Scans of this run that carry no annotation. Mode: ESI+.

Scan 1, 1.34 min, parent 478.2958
337.272,100;
433.174,4;
433.191,20

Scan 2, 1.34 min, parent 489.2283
59.065,20;
105.069,3;
416.211,6;
431.102,14;
489.222,100

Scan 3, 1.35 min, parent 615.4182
89.062,7;
133.089,11;
177.111,6;
177.119,1;
219.130,3;
221.139,2;
243.112,2;
267.162,4;
283.174,3;
309.283,50;
353.295,2;
419.218,4;
494.138,5;
495.354,4;
547.267,2;
589.393,42;
589.880,3;
597.898,68;
598.408,5;
606.904,15;
615.410,100

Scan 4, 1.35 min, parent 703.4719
143.159,14;
177.109,8;
283.264,7;
309.276,20;
432.175,16;
453.162,8;
477.233,8;
677.433,20;
685.959,61;
694.961,10;
703.477,100

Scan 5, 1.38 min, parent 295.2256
69.077,65;
162.100,100;
166.089,25;
277.181,33

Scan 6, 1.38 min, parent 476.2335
356.177,7;
431.178,100;
476.229,25

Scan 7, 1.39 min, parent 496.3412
86.098,6;
100.111,8;
125.000,5;
184.072,100;
455.129,10;
455.143,9;
478.326,15

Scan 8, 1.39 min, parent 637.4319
59.063,10;
133.086,17;
177.115,7;
265.253,4;
283.186,9;
309.280,47;
353.312,6;
409.176,3;
499.294,7;
517.351,2;
577.269,8;
611.397,35;
619.917,48;
628.900,6;
628.926,10;
637.430,100

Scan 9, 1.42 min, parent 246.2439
55.059,19;
81.076,18;
88.114,12;
91.054,5;
100.045,16;
111.045,12;
113.097,6;
123.079,23;
145.056,13;
151.074,12;
157.136,13;
165.096,17;
168.083,3;
169.087,3;
175.146,10;
187.094,11;
188.005,7;
211.131,76;
229.101,8;
229.116,4;
229.142,100

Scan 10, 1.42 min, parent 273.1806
55.059,2;
102.093,5;
123.077,7;
186.008,5;
202.075,16;
213.120,4;
215.081,8;
226.076,2;
231.069,6;
256.153,11;
256.215,17;
273.180,100

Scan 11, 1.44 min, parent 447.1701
57.073,1;
147.019,2;
147.114,2;
165.038,6;
259.012,2;
267.160,12;
285.172,2;
327.191,4;
327.213,5;
335.171,5;
387.243,5;
391.100,10;
447.167,100

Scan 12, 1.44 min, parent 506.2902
105.072,21;
119.047,11;
121.068,2;
129.057,3;
249.109,16;
365.269,22;
369.167,13;
383.151,6;
461.185,2;
488.335,3;
489.226,100

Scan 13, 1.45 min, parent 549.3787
89.057,3;
89.063,8;
119.086,4;
133.085,7;
213.125,2;
276.185,4;
283.167,4;
287.145,2;
309.274,27;
309.288,15;
327.191,8;
341.123,6;
341.138,9;
399.732,12;
501.336,5;
523.355,38;
531.193,5;
531.246,3;
531.858,73;
540.866,23;
549.376,100

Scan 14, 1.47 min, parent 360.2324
88.112,2;
105.033,14;
135.094,5;
156.960,1;
163.076,47;
174.967,4;
196.939,5;
214.955,5;
293.248,1;
315.174,10;
343.097,16;
343.150,16;
360.233,100

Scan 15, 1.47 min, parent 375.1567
80.953,3;
115.052,6;
141.068,7;
142.069,7;
142.079,9;
157.100,45;
173.056,54;
225.077,5;
225.097,25;
375.151,100

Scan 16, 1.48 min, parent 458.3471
89.063,5;
119.084,7;
121.063,7;
132.138,3;
133.082,6;
147.079,7;
165.082,4;
165.096,3;
209.114,7;
247.204,12;
271.156,2;
291.232,3;
315.178,66;
335.258,2;
413.229,3;
441.225,3;
441.319,91;
458.348,100

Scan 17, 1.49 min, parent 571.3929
69.074,2;
87.042,1;
89.063,6;
111.048,1;
121.108,2;
133.089,7;
137.061,2;
155.072,2;
177.117,3;
184.077,1;
195.120,2;
199.093,3;
217.105,2;
221.138,1;
247.244,2;
265.241,3;
309.280,50;
327.201,3;
331.180,2;
375.214,2;
413.240,2;
426.294,3;
455.266,3;
463.250,3;
543.284,1;
545.358,40;
553.874,58;
554.343,2;
562.858,2;
562.885,15;
571.392,100

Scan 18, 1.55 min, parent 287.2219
55.068,12;
59.063,18;
82.069,21;
83.090,14;
113.060,8;
116.067,8;
128.950,27;
185.129,32;
203.141,100;
210.150,46;
243.019,49;
270.171,65;
270.210,90

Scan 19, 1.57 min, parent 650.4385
89.058,4;
133.081,5;
149.098,2;
184.077,2;
195.130,11;
243.124,4;
309.275,50;
351.294,3;
371.223,5;
375.194,8;
633.362,20;
633.410,39;
641.870,5;
641.931,73;
650.440,100

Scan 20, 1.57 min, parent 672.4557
89.065,1;
133.090,5;
309.276,23;
599.255,14;
655.309,31;
655.325,23;
655.424,23;
663.887,9;
663.941,31;
672.447,100

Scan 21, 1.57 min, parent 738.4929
309.273,23;
609.364,5;
703.439,2;
721.462,10;
729.980,43;
738.490,100

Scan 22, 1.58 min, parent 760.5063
87.047,1;
89.057,1;
133.086,5;
177.108,5;
309.279,23;
373.206,3;
419.236,3;
463.255,1;
743.484,5;
751.986,45;
760.503,100

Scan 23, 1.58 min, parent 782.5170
133.085,2;
177.113,2;
239.155,2;
243.123,1;
309.278,19;
371.221,1;
415.256,2;
459.276,2;
738.240,7;
765.377,1;
765.477,2;
773.963,2;
774.003,20;
774.492,4;
782.511,100

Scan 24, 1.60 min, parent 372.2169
59.061,6;
98.987,9;
105.071,7;
119.084,9;
129.066,5;
133.065,47;
144.092,7;
151.071,4;
159.117,84;
159.137,4;
205.125,13;
233.152,3;
283.268,15;
309.187,27;
312.136,6;
327.017,18;
327.074,14;
355.111,100;
355.182,6;
355.197,11;
355.210,6;
372.212,30

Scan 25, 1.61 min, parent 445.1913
128.953,10;
223.050,32;
333.064,16;
389.122,4;
445.188,100

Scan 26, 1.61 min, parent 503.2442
59.065,28;
88.113,5;
105.074,6;
221.127,4;
503.251,100

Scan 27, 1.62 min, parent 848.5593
89.063,2;
309.282,13;
331.179,1;
840.046,17;
840.076,5;
848.554,100

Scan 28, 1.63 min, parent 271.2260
67.052,4;
81.079,11;
91.054,22;
97.066,63;
102.094,18;
109.066,47;
109.104,12;
119.084,16;
121.073,13;
123.083,10;
133.093,26;
149.130,11;
155.083,15;
159.116,4;
168.100,11;
171.120,25;
175.159,4;
189.051,4;
212.094,13;
253.198,100;
254.187,14

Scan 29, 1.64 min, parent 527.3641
89.066,4;
133.084,17;
265.248,24;
309.280,49;
467.179,60;
483.299,25;
501.339,100;
509.856,25;
510.346,13;
518.846,25;
527.361,34

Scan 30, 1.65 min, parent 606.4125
59.065,2;
74.098,2;
89.062,5;
133.086,10;
151.094,11;
184.073,5;
283.174,4;
309.281,44;
589.386,49;
597.898,55;
606.414,100

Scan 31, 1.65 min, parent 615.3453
59.061,6;
89.061,1;
283.258,11;
597.877,2;
615.343,100

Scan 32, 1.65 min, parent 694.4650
89.062,4;
133.087,10;
177.112,7;
221.128,1;
309.279,39;
327.210,3;
579.529,21;
579.554,10;
612.348,2;
677.415,11;
677.431,9;
677.462,23;
685.899,6;
685.935,17;
685.953,50;
694.466,100

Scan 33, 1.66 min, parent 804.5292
89.060,1;
177.112,4;
309.280,26;
327.217,3;
459.287,2;
796.005,5;
796.029,21;
804.536,100

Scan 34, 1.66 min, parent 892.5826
133.083,1;
309.278,29;
463.255,7;
884.062,13;
892.586,100

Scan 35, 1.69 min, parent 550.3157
119.086,33;
133.066,12;
133.074,2;
184.072,75;
192.086,2;
235.154,11;
237.163,40;
283.253,12;
297.122,22;
309.287,3;
413.187,11;
413.204,11;
533.281,85;
533.305,17;
533.336,21;
550.320,100

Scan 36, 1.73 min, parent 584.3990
111.044,9;
265.252,7;
309.275,21;
309.305,8;
497.279,13;
567.384,43;
575.882,54;
584.401,100

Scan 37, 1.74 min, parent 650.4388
88.116,1;
95.047,2;
133.086,8;
133.094,3;
177.107,8;
184.067,1;
199.092,1;
219.125,2;
239.143,2;
287.147,4;
309.280,43;
310.285,4;
329.155,4;
331.177,4;
335.291,2;
467.161,5;
473.258,5;
532.334,5;
590.244,10;
590.297,3;
606.195,4;
633.412,25;
641.927,62;
642.432,5;
650.439,100

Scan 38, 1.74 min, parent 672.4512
89.060,4;
95.051,3;
177.110,4;
309.283,31;
327.198,1;
612.304,7;
655.326,23;
655.424,12;
663.893,5;
663.932,22;
663.956,9;
672.450,100

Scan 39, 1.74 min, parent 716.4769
89.061,2;
133.091,13;
177.115,4;
199.102,2;
309.278,27;
375.218,3;
463.251,6;
699.450,3;
707.932,6;
707.970,39;
716.476,100

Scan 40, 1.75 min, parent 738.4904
133.088,6;
137.056,2;
177.116,5;
239.136,2;
265.165,4;
309.280,29;
432.276,3;
591.180,1;
646.418,1;
721.457,5;
721.484,2;
729.972,31;
730.013,1;
738.491,100

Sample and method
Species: Homo sapiens
This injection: material: white adipose tissue; time: 7 days; method: positive ion mode; dose: 1 uM
Title: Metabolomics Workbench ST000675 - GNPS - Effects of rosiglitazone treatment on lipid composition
